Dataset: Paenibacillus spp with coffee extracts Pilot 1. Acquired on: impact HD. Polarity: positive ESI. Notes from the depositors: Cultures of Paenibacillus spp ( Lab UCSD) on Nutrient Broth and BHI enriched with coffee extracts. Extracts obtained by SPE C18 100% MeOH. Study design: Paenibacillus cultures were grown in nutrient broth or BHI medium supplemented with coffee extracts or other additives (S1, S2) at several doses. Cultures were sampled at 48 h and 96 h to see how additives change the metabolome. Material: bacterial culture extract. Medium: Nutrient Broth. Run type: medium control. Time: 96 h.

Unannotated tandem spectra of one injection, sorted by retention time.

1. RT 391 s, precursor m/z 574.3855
553.3616	1
553.8662	1
574.3853	100

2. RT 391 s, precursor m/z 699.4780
117.0562	1
574.3864	1
699.4778	100

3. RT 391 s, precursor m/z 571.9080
99.0445	8
157.0948	23
184.8629	8
329.2297	5
371.2314	6
553.3616	100
553.8634	53
554.3643	14

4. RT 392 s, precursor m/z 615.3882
184.8652	2
186.9704	2
329.2337	3
553.3604	1
574.3848	100
574.8871	72
575.3884	27
575.8879	9
576.3921	3
585.3768	2
585.8804	2
586.3829	1
612.4116	1
613.4210	1

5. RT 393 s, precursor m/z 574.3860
553.3601	1
553.8651	1
554.3646	1
574.3853	100

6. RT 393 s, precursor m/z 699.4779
669.4499	1
669.9481	1
699.4772	100

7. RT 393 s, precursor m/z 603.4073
157.0953	1
519.2570	3
520.2621	1
574.3859	7
574.8866	5
575.3854	1
582.3840	1
582.8831	1
600.7290	1
601.0607	1
601.3957	1
603.4070	100

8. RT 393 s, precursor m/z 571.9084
99.0421	14
104.9568	16
157.0938	23
184.8621	28
186.9708	19
266.8741	17
268.9835	13
329.2294	65
429.2750	16
487.3184	11
553.3590	100
553.8616	65
554.3694	25
568.5682	11
568.8917	10
569.2443	12
569.3813	12

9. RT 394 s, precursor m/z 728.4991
117.0573	1
175.1081	1
194.9781	3
574.3856	3
574.8871	1
647.4350	1
685.4376	9
686.4432	5
687.4497	1
691.4573	1
691.9730	1
698.4731	1
698.9726	1
699.4758	17
699.9794	12
700.4816	4
700.9820	1
728.4994	100

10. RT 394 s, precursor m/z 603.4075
157.0943	1
519.2576	2
520.2593	1
574.3862	2
574.8884	1
582.3837	1
582.8842	1
600.7236	1
601.0591	1
603.4070	100

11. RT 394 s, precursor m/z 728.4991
117.0560	1
175.1076	1
194.9787	2
537.4818	1
574.3839	1
574.8867	1
603.4093	1
603.9059	1
685.4371	7
686.4419	3
687.4460	1
698.4654	1
698.9705	1
699.4757	7
699.9775	5
700.4797	2
700.9880	1
728.4994	100

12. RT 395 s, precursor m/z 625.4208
393.9592	2
413.9665	1
415.9641	1
455.9828	2
475.9887	2
477.9833	3
540.0032	10
541.0057	1
558.0139	3
622.0289	100
623.0316	24
625.4197	57

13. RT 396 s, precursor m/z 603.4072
157.0936	1
519.2557	1
582.3825	1
582.8837	1
600.7260	1
601.0578	1
601.3951	1
603.4072	100

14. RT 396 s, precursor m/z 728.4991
117.0571	1
175.1068	1
194.9778	1
685.4380	3
686.4423	2
698.4682	1
699.4797	1
699.9813	1
728.4996	100

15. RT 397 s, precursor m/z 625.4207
331.9421	1
393.9608	1
413.9739	1
415.9646	1
455.9792	1
475.9885	2
477.9834	3
540.0039	11
541.0052	2
558.0148	4
614.4017	1
622.0288	100
623.0319	23
625.4204	56

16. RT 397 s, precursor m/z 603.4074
519.2582	1
582.3823	1
582.8860	1
603.4067	100

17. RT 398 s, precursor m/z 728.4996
194.9782	1
603.4067	1
685.4388	3
686.4420	1
698.4699	1
728.4988	100

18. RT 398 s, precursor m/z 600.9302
99.0444	5
157.0936	20
158.0978	5
371.2301	5
519.2570	28
520.2578	10
582.3837	53
582.8838	29
583.3882	9
597.4063	9
597.9097	14
598.3964	100
598.8980	79
599.4014	35

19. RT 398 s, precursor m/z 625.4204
228.9629	1
393.9616	1
413.9729	1
415.9640	1
455.9831	1
475.9893	2
477.9865	3
540.0037	12
541.0071	2
558.0136	4
614.3971	2
614.8963	1
622.0296	100
623.0324	26
625.4200	32

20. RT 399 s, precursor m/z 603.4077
157.0938	1
519.2609	1
582.3821	1
582.8856	1
603.4070	100

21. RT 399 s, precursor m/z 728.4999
117.0573	1
194.9781	1
603.4100	1
685.4384	2
686.4413	1
698.4689	1
728.4988	100

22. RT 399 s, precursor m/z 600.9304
99.0437	12
157.0940	41
371.2288	10
519.2560	47
520.2593	13
582.3835	68
582.8855	59
583.3883	13
597.4062	8
597.9059	8
598.3956	100
598.8983	75
599.4019	38

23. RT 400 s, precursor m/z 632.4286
157.0934	1
603.4069	22
603.9089	14
604.4088	4
604.9118	1
611.4047	1
629.4083	1
629.7401	1
630.0719	1
632.4290	100

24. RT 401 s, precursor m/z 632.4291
157.0940	1
603.4079	10
603.9106	6
604.4100	1
604.9062	1
611.4062	1
629.4085	1
629.7405	1
630.0823	1
632.4286	100

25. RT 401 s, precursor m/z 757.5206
603.4080	2
603.9034	1
720.4841	1
720.9783	1
727.5009	2
727.9910	1
728.5006	24
729.0003	16
729.5010	6
730.0059	2
738.5006	1
738.7587	1
753.7720	2
754.0218	1
754.2723	1
754.4637	2
755.4783	1
757.5207	100

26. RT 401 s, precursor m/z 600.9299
157.0938	18
184.8628	6
228.9620	9
266.8724	4
371.2299	5
429.2813	4
519.2591	48
520.2612	26
521.2709	5
576.3806	4
580.7125	5
581.0340	4
582.3852	54
582.8855	27
583.3922	6
598.3983	100
598.8981	59
599.3994	25

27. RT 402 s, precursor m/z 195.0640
69.0025	3
83.0201	9
109.0048	2
110.0357	34
123.0110	14
138.0354	100
139.0392	4
154.0447	3
195.0640	29

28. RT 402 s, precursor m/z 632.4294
157.0933	1
603.4077	1
603.9114	1
611.4062	1
611.9084	1
629.4064	1
629.7395	1
630.0743	1
632.4293	100

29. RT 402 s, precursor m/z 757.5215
175.1075	1
632.4283	1
707.8043	1
727.4887	1
727.9929	1
728.4975	8
729.0005	4
729.5043	2
730.0070	1
738.5075	1
738.7556	1
739.0101	1
739.2573	1
739.5127	1
753.7742	1
754.0270	1
754.4708	1
757.5207	100

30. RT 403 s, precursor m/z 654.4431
157.0934	1
184.8641	1
228.9622	1
519.2526	1
625.0747	1
626.4246	1
629.7428	1
632.4308	1
633.4290	1
633.9240	1
634.4221	1
634.7518	1
635.0807	1
643.4169	1
643.9249	1
651.4023	1
654.4426	100

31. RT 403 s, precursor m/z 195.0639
81.0034	3
83.0193	6
109.0054	7
110.0363	25
111.0199	3
123.0107	16
138.0356	100
139.0379	4
154.0432	3
163.0320	2
195.0635	24

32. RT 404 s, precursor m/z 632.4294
157.0937	1
611.4067	1
611.9053	1
629.4088	1
629.7421	1
630.0759	1
632.4287	100

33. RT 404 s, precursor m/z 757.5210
632.4285	1
632.9266	1
727.4887	1
727.9990	1
728.4966	1
728.9974	1
738.7597	1
739.0094	1
739.2609	1
753.5232	1
753.7772	1
754.0231	1
754.4635	1
757.5209	100

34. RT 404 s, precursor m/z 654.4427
157.0951	1
184.8613	1
228.9653	1
254.9628	1
268.9801	1
519.2555	1
605.3972	1
629.4055	2
629.7445	1
632.4237	1
633.4222	1
633.9243	1
643.4231	2
643.9240	2
644.4206	1
651.4144	1
651.7352	1
654.4420	100

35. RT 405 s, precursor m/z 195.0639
70.0217	2
83.0202	5
98.0226	3
108.0215	2
109.0046	2
110.0360	20
111.0212	3
111.0396	2
123.0092	15
138.0353	100
139.0357	2
140.0391	2
195.0641	37

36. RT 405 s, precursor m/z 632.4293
611.4042	1
611.9053	1
629.4084	1
629.7407	1
632.4286	100

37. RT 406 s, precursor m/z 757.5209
117.0570	1
175.1073	1
632.4300	1
632.9285	1
727.4937	1
727.9927	1
728.4944	1
738.7609	1
753.7737	1
754.0220	1
757.5203	100

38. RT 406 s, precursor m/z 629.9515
99.0433	23
157.0936	68
215.1416	13
371.2302	13
429.2740	14
611.4052	100
611.9075	89
612.4091	18
626.4287	34
626.9283	43
627.4283	19

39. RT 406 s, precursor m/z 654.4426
157.0932	2
177.0920	1
184.8626	1
228.9628	2
284.7979	1
295.1381	1
519.2574	3
629.4053	2
629.7321	3
630.0792	2
630.4022	1
632.4295	1
634.4178	1
643.4195	5
643.9175	3
644.4254	2
651.4008	2
654.4413	100

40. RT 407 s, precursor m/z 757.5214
117.0579	1
632.4244	1
632.9316	1
727.4915	1
727.9955	1
738.5112	1
738.7599	1
739.0048	1
753.7714	1
754.0175	1
757.5203	100

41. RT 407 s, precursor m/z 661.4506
157.0949	1
519.2599	1
551.3276	1
632.4283	26
632.9291	14
633.4340	5
633.9333	1
640.4299	1
640.9287	1
658.7628	2
659.1012	2
659.4357	1
659.7693	1
661.4498	100

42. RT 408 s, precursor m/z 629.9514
99.0439	22
157.0938	56
215.1401	14
228.9627	12
371.2315	15
611.4044	100
611.9098	68
612.4056	18
626.4311	12
626.9351	16
627.4294	18

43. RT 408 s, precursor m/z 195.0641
82.0124	2
83.0206	6
108.0187	1
109.0029	3
110.0362	26
123.0088	11
138.0354	100
139.0389	4
195.0643	25

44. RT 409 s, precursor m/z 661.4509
157.0941	1
632.4303	8
632.9302	4
633.4332	2
640.4298	1
658.7682	1
659.1035	1
659.4295	1
661.4506	100

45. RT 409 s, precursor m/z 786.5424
632.4274	1
632.9298	1
661.4575	1
705.4778	1
726.8175	2
727.1487	2
727.4855	1
738.4991	1
738.7556	2
739.0086	2
756.5093	2
757.0151	2
757.5212	24
758.0220	14
758.5247	6
759.0231	2
761.5082	1
786.5414	100

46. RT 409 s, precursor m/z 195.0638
83.0206	5
109.0019	2
110.0357	24
123.0108	12
136.0179	2
138.0354	100
139.0381	3
154.0464	2
195.0632	28

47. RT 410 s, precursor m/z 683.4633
157.0927	1
184.8628	1
266.8742	1
519.2579	3
520.2570	1
607.3783	1
624.7443	1
654.0988	1
654.4337	1
662.4299	1
663.4425	1
664.1108	1
672.4377	1
679.9717	1
680.4639	1
680.6565	1
681.4251	1
683.4632	100

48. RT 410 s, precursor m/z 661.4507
157.0941	1
632.4279	1
632.9333	1
640.4297	1
661.4504	100

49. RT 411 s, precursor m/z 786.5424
175.1073	1
661.4487	2
661.9490	1
726.8187	1
727.1503	1
727.4854	1
738.7686	1
739.0113	1
753.0200	1
753.2693	1
756.5158	1
757.0120	1
757.5197	8
758.0198	5
758.5244	2
759.0273	1
768.0325	1
786.5421	100

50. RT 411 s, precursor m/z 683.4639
157.0924	1
184.8628	1
228.9590	1
266.8729	1
421.1253	1
519.2570	3
520.2606	1
551.3205	1
625.0836	1
654.1111	1
654.7753	1
662.4431	1
662.9416	1
663.4396	1
663.7747	1
672.4437	1
681.4340	1
683.4640	100

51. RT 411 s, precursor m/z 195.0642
83.0214	5
109.0056	2
110.0363	23
123.0094	14
138.0354	100
139.0395	3
154.0454	2
195.0636	22

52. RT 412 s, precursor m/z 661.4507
157.0942	1
640.4285	1
661.4507	100

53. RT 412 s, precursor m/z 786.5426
117.0564	1
661.4509	2
661.9573	1
726.8141	1
727.1505	1
738.7545	1
739.0112	1
756.5182	1
757.0130	1
757.5189	2
758.0241	1
760.8369	1
761.1749	1
761.5033	1
767.7698	1
768.2798	1
786.5423	100

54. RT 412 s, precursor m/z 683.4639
157.0947	1
184.8633	1
421.1284	1
519.2609	2
520.2675	1
624.7467	1
634.4149	1
634.7470	1
639.7538	1
654.4332	1
661.4471	1
663.4380	1
663.7645	1
664.1092	1
672.4459	1
672.9393	1
680.4182	1
683.4641	100

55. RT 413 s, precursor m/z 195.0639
83.0198	5
98.0208	2
109.0061	4
110.0363	17
111.0227	2
123.0097	12
138.0354	100
139.0416	2
154.0424	3
195.0641	28

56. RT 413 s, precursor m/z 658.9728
99.0446	22
157.0942	80
184.8641	17
215.1436	23
634.4121	19
640.4280	93
640.9274	53
641.4313	23
655.4470	100
655.9504	85
656.0823	17
656.4504	34
656.9575	16

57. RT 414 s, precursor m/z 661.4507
157.0935	1
640.4261	1
661.4508	100

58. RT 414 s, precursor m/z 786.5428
117.0574	1
175.1063	1
661.4502	2
661.9559	1
662.4534	1
738.7608	1
753.0193	1
753.2720	1
753.5194	1
756.5181	1
757.0118	1
757.5222	1
761.1659	1
786.5421	100

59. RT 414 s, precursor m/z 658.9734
99.0435	29
157.0944	100
215.1443	27
429.2777	19
519.2588	22
640.4232	89
640.9296	85
641.4272	25
655.4481	56
655.9564	75
656.4580	29

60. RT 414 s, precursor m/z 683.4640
157.0930	1
176.0383	1
184.8640	3
186.9709	2
228.9642	3
519.2559	6
520.2591	3
551.3233	2
624.7460	2
658.7739	2
661.4534	1
663.4455	2
663.7774	3
672.4445	2
672.9512	1
680.0940	1
680.4205	2
683.4630	100
